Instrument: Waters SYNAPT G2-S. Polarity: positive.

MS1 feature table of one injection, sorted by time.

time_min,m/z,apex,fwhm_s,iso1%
0.59,245.113,2.9e3,5,-
0.59,187.107,2.7e3,5,-
0.59,260.113,2.6e3,3,-
0.59,290.123,2.5e3,5,-
0.59,116.107,2.1e3,5,-
0.59,265.084,2.0e3,7,-
0.59,156.077,2.0e3,5,-
0.59,146.027,1.7e3,3,-
0.59,239.139,1.4e3,3,-
0.59,112.076,1.2e3,8,-
0.59,228.098,1.1e3,5,-
0.59,247.129,1.0e3,11,-
0.59,159.077,1.0e3,7,-
0.59,216.097,1.0e3,5,-
0.59,255.134,9.0e2,5,-
0.59,351.068,8.8e2,5,-
0.59,147.112,8.8e2,5,-
0.59,176.129,8.5e2,5,-
0.59,787.238,7.1e2,3,-
0.59,244.079,7.1e2,6,-
0.59,515.144,6.9e2,6,-
0.59,233.113,5.8e2,5,-
0.59,335.095,5.4e2,5,-
0.59,146.045,4.7e2,11,-
0.59,100.022,4.4e2,6,-
0.59,379.182,4.1e2,4,-
0.59,246.133,3.9e2,5,-
0.61,170.092,3.7e3,8,-
0.61,162.022,2.2e3,3,-
0.61,320.997,1.8e3,3,-
0.61,101.060,1.8e3,8,-
0.61,217.068,1.4e3,5,-
0.61,183.113,1.4e3,5,-
0.61,237.036,1.3e3,3,-
0.61,333.163,1.2e3,4,-
0.61,254.069,1.2e3,6,-
0.61,305.023,1.0e3,4,-
0.61,186.076,9.3e2,7,-
0.61,192.033,8.7e2,7,-
0.61,867.234,8.4e2,7,-
0.61,851.263,6.4e2,6,-
0.61,260.054,5.0e2,8,-
0.61,248.020,4.7e2,5,-
0.61,172.108,4.4e2,7,-
0.63,165.102,5.9e3,3,-
0.63,130.123,5.8e3,3,-
0.63,124.087,5.1e3,4,-
0.63,166.098,5.0e3,4,-
0.63,194.093,2.3e3,4,-
0.63,313.052,2.2e3,4,-
0.63,172.061,1.4e3,6,-
0.63,247.078,8.7e2,4,-
0.63,200.129,7.4e2,6,-
0.63,218.102,5.0e2,11,-
0.63,109.076,4.5e2,4,-
0.63,236.059,4.5e2,6,-
0.63,153.066,3.8e2,14,-
0.63,117.074,3.2e2,8,-
0.64,353.112,5.6e3,3,-
0.64,233.150,2.2e3,5,-
0.64,287.136,2.1e3,6,-
0.64,343.062,1.8e3,4,-
0.64,273.156,1.7e3,4,-
0.64,139.097,1.6e3,6,-
0.64,135.030,1.2e3,3,-
0.64,319.151,1.2e3,5,-
0.64,158.027,5.4e2,5,-
0.64,349.072,3.5e2,10,-
0.66,361.171,5.6e3,4,19
0.66,364.063,2.6e3,6,-
0.66,154.098,2.3e3,3,-
0.66,252.972,2.0e3,6,-
0.66,268.945,1.8e3,4,-
0.66,426.063,1.6e3,3,-
0.66,199.069,1.1e3,7,-
0.66,236.998,7.2e2,7,-
0.66,270.011,6.8e2,6,-
0.66,261.094,6.4e2,6,-
0.66,301.042,6.1e2,5,-
0.66,279.093,5.4e2,8,-
0.66,306.118,4.2e2,6,-
0.68,230.990,4.8e3,4,-
0.68,391.026,2.5e3,5,-
0.68,129.018,2.2e3,8,-
0.68,139.003,2.1e3,7,-
0.68,111.008,2.1e3,4,-
0.68,175.024,1.7e3,5,-
0.68,180.000,1.6e3,4,-
0.68,212.007,1.4e3,6,-
0.68,438.980,1.4e3,7,-
0.68,437.972,1.4e3,4,-
0.68,189.005,7.0e2,5,-
0.68,219.097,6.6e2,10,-
0.68,394.985,6.2e2,6,-
0.68,144.007,3.9e2,7,-
0.69,179.045,6.5e3,3,-
0.69,245.076,4.8e3,5,-
0.69,269.124,4.1e3,6,-
0.69,128.082,4.0e3,3,-
0.69,256.103,3.7e3,3,-
0.69,283.041,3.6e3,4,-
0.69,321.116,3.6e3,3,-
0.69,185.092,3.1e3,5,-
0.69,200.103,3.0e3,4,-
0.69,157.097,3.0e3,3,-
0.69,337.088,2.9e3,9,-
0.69,115.051,2.5e3,3,-
0.69,167.045,2.4e3,4,-
0.69,189.123,1.9e3,4,-
0.69,269.074,1.8e3,7,-
0.69,129.066,1.3e3,5,-
0.69,175.118,1.2e3,4,-
0.69,156.077,1.1e3,6,-
0.69,182.067,1.1e3,4,-
0.69,241.128,7.5e2,12,-
0.69,345.031,3.3e2,7,-
0.71,245.149,6.6e3,3,-
0.71,126.055,6.4e3,9,-
0.71,330.118,5.8e3,3,-
0.71,258.108,5.4e3,4,-
0.71,156.066,5.2e3,3,-
0.71,116.071,4.9e3,10,-
0.71,145.050,4.4e3,4,-
0.71,189.087,4.1e3,5,9
0.71,112.051,4.0e3,3,-
0.71,142.086,3.9e3,4,-
0.71,141.066,3.9e3,6,-
0.71,331.161,3.8e3,3,-
0.71,186.022,3.7e3,6,-
0.71,137.046,3.6e3,4,-
0.71,250.038,3.5e3,7,-
0.71,172.096,3.4e3,4,-
0.71,351.159,3.3e3,3,-
0.71,168.065,3.2e3,4,-
0.71,203.139,3.0e3,3,-
0.71,124.039,2.5e3,3,-
0.71,219.134,2.4e3,5,-
0.71,154.086,2.3e3,4,-
0.71,223.108,2.2e3,5,-
0.71,248.113,1.8e3,4,-
0.71,154.061,1.8e3,8,-
0.71,216.123,1.8e3,3,-
0.71,167.082,1.7e3,7,-
0.71,240.135,1.4e3,6,-
0.71,154.050,1.4e3,5,-
0.71,156.102,1.4e3,4,-
0.71,127.087,1.3e3,7,-
0.71,195.076,1.3e3,9,-
0.71,242.114,1.3e3,3,-
0.71,375.149,1.0e3,5,-
0.71,190.106,8.9e2,6,-
0.71,212.092,7.0e2,12,-
0.71,332.095,6.6e2,12,-
0.71,183.075,6.4e2,7,-
0.71,202.107,5.7e2,4,-
0.71,185.129,5.1e2,6,-
0.71,244.093,4.7e2,9,-
0.73,155.082,6.5e3,4,19
0.73,207.113,6.3e3,3,-
0.73,196.060,6.3e3,6,-
0.73,149.046,4.8e3,4,-
0.73,138.055,3.6e3,4,-
0.73,213.087,3.6e3,6,-
0.73,290.123,3.5e3,7,23
0.73,171.077,2.7e3,6,-
0.73,152.056,2.2e3,4,-
0.73,244.118,2.2e3,4,-
0.73,393.100,2.2e3,4,-
0.73,409.073,2.1e3,4,-
0.73,341.047,2.1e3,9,-
0.73,258.097,2.1e3,6,-
0.73,429.078,2.1e3,4,-
0.73,276.107,2.0e3,5,-
0.73,243.098,1.5e3,4,-
0.73,200.092,1.5e3,4,-
0.73,226.070,1.5e3,6,-
0.73,186.113,1.5e3,7,-
0.73,280.139,1.4e3,3,-
0.73,125.071,1.2e3,5,-
0.73,272.113,1.2e3,6,-
0.73,413.104,1.2e3,4,-
0.73,232.027,1.1e3,6,-
0.73,102.055,1.1e3,4,-
0.73,241.082,1.1e3,8,-
0.73,112.087,1.0e3,4,-
0.73,203.103,9.4e2,6,-
0.73,214.071,9.3e2,6,-
0.73,108.044,7.6e2,7,-
0.73,234.133,6.8e2,6,-
0.75,144.066,4.9e3,4,-
0.75,215.139,1.7e3,4,-
0.75,353.112,1.6e3,4,-
0.75,197.080,8.9e2,5,-
0.75,275.070,8.4e2,6,-
0.75,140.071,7.8e2,5,-
0.75,288.106,6.0e2,7,-
0.75,141.019,3.1e2,7,-
0.76,367.074,6.4e3,3,-
0.76,122.060,6.0e3,4,-
0.76,364.062,5.3e3,5,-
0.76,121.040,3.1e3,7,-
0.76,533.218,2.5e3,6,-
0.76,303.155,2.4e3,7,-
0.76,162.058,2.1e3,3,-
0.76,179.118,2.1e3,9,-
0.76,408.052,1.8e3,4,-
0.76,112.040,1.8e3,5,-
0.76,170.044,1.7e3,8,-
0.76,146.081,1.6e3,4,-
0.76,124.076,1.5e3,5,-
0.76,188.091,1.3e3,7,-
0.76,238.072,1.3e3,10,-
0.76,353.085,1.3e3,6,-
0.76,394.073,1.2e3,4,-
0.76,140.034,1.1e3,9,-
0.76,241.032,9.9e2,8,-
0.76,160.061,8.5e2,11,-
0.76,314.084,7.6e2,7,-
0.76,256.118,7.2e2,8,-
0.76,244.129,7.2e2,4,-
0.76,136.038,7.0e2,10,-
0.76,187.071,6.4e2,4,-
0.76,472.106,5.7e2,13,-
0.76,348.128,5.5e2,4,-
0.76,274.128,4.1e2,16,-
0.78,114.055,3.9e3,9,-
0.78,282.073,2.1e3,3,-
0.78,137.060,1.5e3,4,-
0.78,127.061,1.4e3,6,-
0.78,289.056,1.3e3,4,-
0.78,491.088,1.3e3,4,-
0.78,148.040,1.3e3,10,-
0.78,246.109,1.1e3,7,-
0.78,151.039,7.0e2,6,-
0.78,256.029,4.5e2,4,-
0.78,268.085,3.1e2,7,-
0.80,327.011,5.5e3,5,-
0.80,276.090,5.3e3,5,-
0.80,134.060,3.2e3,5,-
0.80,224.092,2.9e3,6,-
0.80,312.111,2.8e3,5,-
0.80,135.005,2.4e3,5,-
0.80,517.094,2.3e3,4,-
0.80,220.129,2.0e3,5,-
0.80,180.102,1.5e3,6,-
0.80,316.102,1.5e3,6,-
0.80,334.112,1.0e3,8,-
0.80,232.118,9.0e2,12,-
0.80,246.042,6.9e2,6,-
0.81,262.128,6.1e3,5,-
0.81,159.076,5.5e3,4,-
0.81,158.129,5.3e3,5,-
0.81,240.095,4.2e3,4,-
0.81,227.102,3.3e3,9,-
0.81,443.116,3.0e3,5,-
0.81,227.091,2.5e3,4,-
0.81,262.093,2.4e3,4,-
0.81,459.090,2.4e3,6,-
0.81,501.121,2.3e3,4,-
0.81,199.108,1.9e3,5,-
0.81,115.087,1.9e3,7,-
0.81,225.088,1.3e3,5,-
0.81,140.118,1.1e3,5,-
0.81,273.181,9.8e2,5,-
0.81,181.097,8.2e2,6,-
0.81,174.124,8.0e2,6,-
0.81,245.112,5.5e2,8,-
0.81,157.097,5.4e2,9,-
0.81,178.086,4.1e2,11,-
0.84,184.108,5.9e3,5,-
0.84,261.094,5.5e3,4,-
0.84,304.150,4.5e3,6,-
0.84,230.113,4.4e3,7,-
0.84,273.145,2.0e3,7,-
0.84,242.063,2.0e3,5,-
0.84,306.155,1.9e3,4,-
0.84,166.050,1.9e3,6,-
0.84,243.098,1.8e3,7,-
0.84,168.077,1.6e3,8,-
0.84,295.128,1.4e3,8,-
0.84,246.134,1.1e3,10,-
0.84,148.060,1.1e3,5,-
0.84,368.036,1.0e3,4,-
0.84,388.055,8.8e2,7,-
0.84,303.069,7.8e2,5,-
0.84,153.064,7.7e2,5,-
0.84,253.118,7.2e2,7,-
0.84,177.055,6.9e2,6,-
0.84,223.070,5.3e2,8,-
0.84,391.018,4.6e2,9,-
0.84,159.029,4.1e2,13,-
0.86,314.123,6.0e3,5,-
0.86,386.986,4.5e3,5,-
0.86,180.051,4.3e3,4,-
0.86,256.082,3.5e3,6,-
0.86,326.123,3.5e3,6,-
0.86,217.118,3.1e3,6,-
0.86,561.003,2.7e3,9,-
0.86,315.128,2.4e3,6,-
0.86,184.060,2.3e3,7,-
0.86,373.007,2.2e3,5,-
0.86,371.009,1.7e3,10,-
0.86,204.087,1.7e3,4,-
0.86,301.085,1.6e3,3,-
0.86,275.159,1.3e3,6,-
0.86,199.021,1.0e3,10,-
0.86,220.061,9.6e2,8,-
0.86,389.002,8.9e2,4,-
0.86,326.091,8.5e2,7,-
0.86,402.034,7.9e2,8,-
0.86,264.091,6.5e2,9,-
0.86,246.080,5.2e2,4,-
0.86,359.154,5.1e2,10,-
0.86,308.080,5.1e2,8,-
0.86,275.124,4.1e2,7,-
0.86,155.045,3.1e2,7,-
0.86,178.050,3.1e2,14,-
0.88,164.057,6.5e3,6,-
0.88,383.094,4.6e3,4,-
0.88,167.071,4.0e3,6,-
0.88,399.068,3.6e3,4,23
0.88,220.082,1.5e3,9,-
0.88,100.076,1.3e3,7,-
0.88,152.080,8.9e2,7,-
0.88,260.076,6.3e2,9,-
0.88,149.060,4.6e2,7,-
0.88,168.981,3.1e2,9,-
0.89,200.103,6.7e3,4,-
0.89,156.066,5.3e3,4,-
0.89,215.103,3.8e3,5,-
0.89,289.139,3.4e3,3,-
0.89,180.102,2.8e3,6,-
0.89,225.084,2.7e3,3,-
0.89,354.078,2.4e3,3,-
0.89,169.061,1.8e3,5,-
0.89,227.139,1.7e3,4,-
0.89,370.053,1.5e3,4,-
0.89,152.034,1.5e3,6,-
0.89,197.092,1.3e3,13,-
0.89,226.107,7.8e2,5,-
0.89,350.179,5.9e2,5,-
0.89,232.027,4.4e2,9,-
0.89,201.036,3.3e2,9,-
0.89,373.117,3.0e2,7,-
0.89,394.172,2.9e2,10,-
0.91,160.076,4.9e3,3,-
0.91,315.166,3.1e3,3,-
0.91,122.027,2.5e3,4,-
0.91,284.024,1.7e3,9,-
0.91,223.020,1.7e3,4,-
0.91,186.022,1.5e3,7,-
0.91,143.034,1.5e3,6,-
0.91,195.026,1.4e3,3,-
0.93,261.144,5.7e3,4,-
0.93,163.061,3.0e3,6,-
0.93,187.108,3.0e3,3,-
0.93,191.037,2.8e3,4,-
0.93,286.139,2.8e3,6,-
0.93,119.016,2.7e3,3,-
0.93,398.068,2.6e3,4,-
0.93,113.024,2.1e3,4,-
0.93,145.050,1.8e3,4,-
0.93,198.075,1.6e3,8,-
0.93,338.087,1.6e3,3,-
0.93,124.076,1.6e3,4,-
0.93,151.062,1.6e3,6,-
0.93,183.113,1.5e3,3,-
0.93,329.146,1.4e3,7,-
0.93,185.092,1.3e3,6,-
0.93,211.108,1.2e3,13,-
0.93,134.081,1.2e3,7,-
0.93,167.082,1.2e3,3,-
0.93,250.037,1.2e3,9,-
0.93,361.006,8.8e2,5,-
0.93,319.100,8.3e2,5,-
0.93,243.043,8.2e2,4,-
0.93,141.102,7.8e2,7,-
0.93,190.053,7.5e2,3,-
0.93,559.234,5.2e2,6,-
0.93,125.023,4.8e2,6,-
0.95,256.093,6.5e3,4,-
0.95,314.091,4.5e3,3,-
0.95,229.118,4.0e3,6,-
0.95,170.045,2.6e3,6,-
0.95,210.037,2.5e3,4,-
0.95,124.040,2.2e3,6,-
0.95,169.097,1.9e3,4,-
0.95,208.062,1.9e3,5,-
0.95,158.082,1.8e3,5,-
0.95,348.070,1.7e3,6,-
0.95,176.092,1.4e3,4,-
0.95,270.108,1.2e3,8,-
0.95,242.066,1.2e3,4,-
0.95,259.075,1.2e3,6,-
0.95,227.067,1.2e3,5,-
0.95,605.168,8.5e2,5,-
0.95,154.049,7.5e2,5,-
0.95,341.142,7.1e2,3,-
0.95,183.076,6.8e2,5,-
0.95,344.029,6.5e2,4,-
